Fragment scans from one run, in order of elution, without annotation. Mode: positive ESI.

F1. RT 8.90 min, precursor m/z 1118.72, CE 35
989.03 (100)

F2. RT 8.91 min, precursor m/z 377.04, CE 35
308.06 (39) 308.97 (100)

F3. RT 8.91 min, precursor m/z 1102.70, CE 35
339.10 (7) 372.19 (3) 485.28 (20) 486.30 (16) 514.31 (5) 536.09 (3) 607.22 (10) 608.37 (4) 619.48 (3) 632.21 (3) 647.21 (26) 648.37 (15) 665.27 (100) 666.23 (55) 745.26 (3) 746.28 (4) 891.51 (7) 892.54 (9) 893.48 (3) 970.45 (4) 971.53 (4) 988.46 (5) 1043.43 (16) 1044.40 (15) 1083.60 (16) 1084.60 (20)

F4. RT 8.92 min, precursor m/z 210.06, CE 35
174.96 (6) 192.86 (100)

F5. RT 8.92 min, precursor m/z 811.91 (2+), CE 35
666.44 (15) 680.22 (31) 680.97 (20) 722.82 (7) 723.52 (6) 728.19 (7) 736.97 (100) 737.89 (11) 788.55 (19) 793.56 (6) 794.30 (4) 802.12 (5) 1066.47 (6) 1164.50 (6) 1165.49 (14) 1166.57 (8) 1222.71 (5) 1223.58 (3)

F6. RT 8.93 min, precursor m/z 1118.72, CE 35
795.41 (100)

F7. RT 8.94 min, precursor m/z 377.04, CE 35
307.97 (31) 308.99 (100)

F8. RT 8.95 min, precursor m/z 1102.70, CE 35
339.15 (8) 391.23 (4) 485.28 (16) 486.26 (12) 487.24 (4) 504.33 (6) 514.35 (4) 536.30 (4) 607.23 (10) 608.23 (6) 632.17 (4) 647.29 (28) 648.40 (14) 665.27 (100) 666.33 (44) 745.56 (4) 834.47 (4) 874.70 (3) 875.44 (3) 891.54 (7) 892.40 (7) 971.51 (8) 988.47 (5) 1043.43 (14) 1044.47 (13) 1074.62 (3) 1083.59 (16) 1084.60 (28)

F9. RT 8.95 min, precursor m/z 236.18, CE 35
86.14 (100) 87.17 (61)

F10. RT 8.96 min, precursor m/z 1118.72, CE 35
648.55 (100) 667.50 (63) 1007.53 (41)

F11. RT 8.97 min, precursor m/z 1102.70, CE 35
339.27 (5) 340.34 (4) 372.33 (3) 391.39 (3) 485.22 (17) 486.25 (22) 504.35 (3) 505.29 (3) 514.32 (4) 598.29 (4) 599.51 (4) 607.29 (12) 608.33 (6) 632.24 (4) 647.30 (26) 648.27 (20) 665.26 (100) 666.37 (88) 745.46 (4) 746.28 (4) 834.32 (4) 835.40 (4) 891.50 (5) 892.45 (15) 893.46 (5) 971.60 (4) 989.59 (6) 1043.41 (8) 1044.45 (27) 1074.57 (5) 1083.77 (22) 1084.61 (36)

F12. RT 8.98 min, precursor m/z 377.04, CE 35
308.04 (42) 308.97 (100)

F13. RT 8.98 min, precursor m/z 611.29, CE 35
174.23 (3) 195.10 (13) 196.09 (6) 236.21 (7) 237.31 (4) 365.32 (7) 366.28 (14) 368.22 (5) 369.20 (9) 397.25 (41) 398.26 (100) 399.25 (18) 436.21 (7) 437.18 (13) 448.24 (43) 449.23 (94) 450.19 (18) 578.35 (31) 579.40 (8) 593.30 (4)

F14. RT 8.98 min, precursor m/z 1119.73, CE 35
849.71 (17) 900.17 (100)

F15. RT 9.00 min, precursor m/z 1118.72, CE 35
858.77 (100)

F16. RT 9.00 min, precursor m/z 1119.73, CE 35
405.08 (100)

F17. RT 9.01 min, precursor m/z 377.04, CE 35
308.14 (42) 309.03 (100)

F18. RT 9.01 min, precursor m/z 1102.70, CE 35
339.41 (7) 372.15 (3) 391.27 (4) 485.29 (21) 486.29 (18) 487.33 (6) 504.24 (4) 514.21 (4) 598.42 (4) 607.46 (12) 608.40 (9) 647.30 (30) 648.40 (33) 665.26 (100) 666.27 (99) 745.59 (3) 860.45 (5) 875.92 (5) 891.37 (6) 892.41 (16) 893.41 (9) 970.86 (6) 971.48 (8) 988.73 (5) 989.70 (3) 1043.19 (7) 1043.94 (7) 1044.61 (21) 1074.15 (4) 1084.08 (40) 1084.73 (23)

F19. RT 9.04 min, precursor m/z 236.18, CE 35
86.09 (100) 87.13 (60)

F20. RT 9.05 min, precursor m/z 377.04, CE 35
308.03 (38) 308.99 (100)

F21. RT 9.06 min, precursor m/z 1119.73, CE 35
1092.26 (100)

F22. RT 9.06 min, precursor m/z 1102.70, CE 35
339.36 (8) 391.29 (4) 392.38 (4) 485.26 (21) 486.23 (17) 487.21 (5) 504.27 (7) 505.25 (4) 514.34 (4) 599.36 (4) 607.30 (15) 608.37 (7) 632.40 (3) 647.30 (29) 648.31 (21) 665.27 (100) 666.28 (85) 745.52 (3) 860.48 (4) 874.47 (3) 891.67 (5) 892.36 (9) 893.37 (10) 971.47 (8) 988.56 (5) 989.42 (4) 1043.28 (6) 1044.48 (19) 1074.46 (5) 1083.60 (17) 1084.67 (39)

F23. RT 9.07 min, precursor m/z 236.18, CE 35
86.13 (100) 87.16 (56)

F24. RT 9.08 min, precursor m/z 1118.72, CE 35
695.39 (100)

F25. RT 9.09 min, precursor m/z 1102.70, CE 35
339.29 (8) 391.26 (5) 485.26 (19) 486.29 (16) 504.27 (5) 514.31 (4) 536.28 (3) 607.26 (13) 608.33 (7) 647.25 (33) 648.39 (28) 665.29 (100) 666.34 (67) 746.39 (4) 834.15 (4) 875.24 (4) 891.49 (6) 892.36 (14) 893.32 (5) 970.27 (5) 971.43 (7) 1043.35 (11) 1044.41 (15) 1074.26 (4) 1083.60 (23) 1084.54 (33)

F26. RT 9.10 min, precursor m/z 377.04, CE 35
307.93 (30) 308.95 (100)

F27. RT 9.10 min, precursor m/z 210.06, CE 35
175.06 (6) 192.94 (100)

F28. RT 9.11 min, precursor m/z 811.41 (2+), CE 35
666.14 (10) 680.09 (49) 680.87 (10) 722.32 (6) 723.18 (10) 728.25 (4) 736.59 (100) 737.42 (17) 788.26 (19) 789.01 (5) 793.20 (4) 794.04 (4) 802.08 (5) 994.43 (4) 1065.47 (7) 1066.43 (3) 1164.53 (14) 1165.55 (13) 1166.71 (3) 1221.61 (6) 1222.61 (5)

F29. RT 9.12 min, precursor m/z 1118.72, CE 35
821.74 (100)

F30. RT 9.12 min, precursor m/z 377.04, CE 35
308.01 (29) 309.02 (100)

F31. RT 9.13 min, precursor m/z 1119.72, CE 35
742.07 (100)

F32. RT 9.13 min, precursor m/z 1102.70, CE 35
339.23 (7) 485.27 (29) 486.32 (16) 487.25 (4) 504.13 (4) 505.08 (3) 535.20 (3) 607.34 (11) 608.25 (7) 647.23 (25) 648.25 (27) 665.26 (100) 666.35 (92) 745.22 (7) 834.22 (4) 874.32 (5) 891.39 (6) 892.30 (14) 893.41 (8) 970.40 (3) 971.56 (8) 989.53 (5) 1043.32 (10) 1043.95 (6) 1044.57 (26) 1074.39 (4) 1083.59 (10) 1084.55 (43)

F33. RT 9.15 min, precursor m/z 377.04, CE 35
307.97 (32) 308.96 (100)

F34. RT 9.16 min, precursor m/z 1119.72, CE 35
504.20 (32) 676.03 (28) 877.12 (72) 1059.39 (54) 1061.47 (48) 1091.88 (100)

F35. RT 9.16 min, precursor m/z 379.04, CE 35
309.97 (32) 310.92 (100)

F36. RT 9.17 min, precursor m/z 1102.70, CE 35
339.09 (11) 357.32 (5) 372.17 (3) 391.27 (4) 485.30 (23) 486.25 (18) 487.27 (3) 504.33 (8) 514.32 (8) 536.15 (5) 599.34 (6) 607.27 (14) 608.40 (9) 647.31 (32) 648.37 (30) 665.24 (100) 666.26 (99) 745.30 (3) 746.29 (4) 778.50 (3) 891.29 (5) 892.41 (20) 893.31 (7) 970.28 (4) 971.43 (6) 989.43 (6) 1043.42 (11) 1044.47 (31) 1074.58 (3) 1083.53 (16) 1084.60 (43)

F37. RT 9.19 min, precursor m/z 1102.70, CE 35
339.23 (11) 357.16 (3) 372.15 (3) 391.37 (5) 485.30 (31) 486.34 (28) 487.30 (5) 504.33 (7) 514.47 (3) 536.25 (6) 607.24 (9) 608.35 (8) 619.40 (4) 647.22 (28) 648.23 (27) 665.32 (100) 666.30 (99) 778.29 (4) 833.67 (5) 835.40 (5) 891.55 (4) 892.49 (10) 893.45 (7) 971.51 (8) 989.61 (8) 1043.55 (6) 1044.40 (32) 1074.49 (5) 1083.61 (15) 1084.64 (58)

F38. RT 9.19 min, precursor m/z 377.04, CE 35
308.12 (38) 309.06 (100)

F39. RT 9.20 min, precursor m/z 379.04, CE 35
310.02 (32) 311.00 (100)

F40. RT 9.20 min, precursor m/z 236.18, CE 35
86.16 (100) 87.15 (58)

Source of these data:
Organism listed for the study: Brassica oleracea var. capitata
Acquired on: LTQ-FT (Thermo Fisher Scientific)
This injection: treatment: 6t compost; cultivar: YR Seisyun; organism: Brassica oleracea var. capitata; tissue: leaf
Dataset: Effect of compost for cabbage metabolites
